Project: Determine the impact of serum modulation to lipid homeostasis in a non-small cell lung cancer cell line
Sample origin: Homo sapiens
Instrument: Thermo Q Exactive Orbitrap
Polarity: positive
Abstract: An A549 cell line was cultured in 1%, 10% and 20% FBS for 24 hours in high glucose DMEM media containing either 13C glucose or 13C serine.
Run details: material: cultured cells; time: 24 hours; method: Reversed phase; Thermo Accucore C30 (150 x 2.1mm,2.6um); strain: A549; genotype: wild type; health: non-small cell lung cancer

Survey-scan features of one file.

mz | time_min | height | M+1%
831.793 | 24.63 | 6.0e5 | -
882.789 | 24.63 | 3.9e5 | 59
829.725 | 24.63 | 3.6e5 | 64
844.774 | 24.63 | 1.8e5 | 53
832.735 | 24.63 | 1.3e5 | -
885.800 | 24.64 | 2.8e5 | 59
842.769 | 24.64 | 1.8e5 | -
891.819 | 24.64 | 1.7e5 | -
970.893 | 24.65 | 1.7e5 | -
972.898 | 24.65 | 1.4e5 | -
1387.880 | 24.66 | 3.1e5 | -
1391.878 | 24.66 | 2.0e5 | -
973.902 | 24.67 | 1.4e5 | 64
899.846 | 24.67 | 1.4e5 | -
1392.377 | 24.67 | 1.1e5 | -
967.882 | 24.68 | 3.9e5 | -
1387.377 | 24.68 | 1.1e5 | -
369.351 | 24.69 | 7.9e5 | 27
1388.379 | 24.69 | 4.4e5 | 131
693.557 | 24.69 | 2.3e5 | 51
960.865 | 24.73 | 2.4e5 | -
944.885 | 24.78 | 1.4e5 | -
922.853 | 24.79 | 1.5e5 | 66
919.843 | 24.81 | 4.3e5 | 58
916.833 | 24.82 | 1.6e5 | 83
911.823 | 24.86 | 1.6e5 | 42
904.864 | 24.87 | 2.0e5 | -
899.848 | 24.88 | 2.3e5 | 76
952.834 | 24.88 | 2.2e5 | 71
890.817 | 24.89 | 5.0e5 | 63
901.854 | 24.89 | 3.1e5 | 77
905.867 | 24.89 | 3.0e5 | 49
910.821 | 24.89 | 2.3e5 | -
1009.884 | 24.89 | 1.9e5 | -
619.614 | 24.90 | 6.4e5 | 44
376.395 | 24.90 | 5.2e5 | 35
903.861 | 24.90 | 3.6e5 | -
898.782 | 24.90 | 1.3e5 | -
1008.878 | 24.90 | 1.2e5 | -
1006.879 | 24.91 | 1.3e5 | -
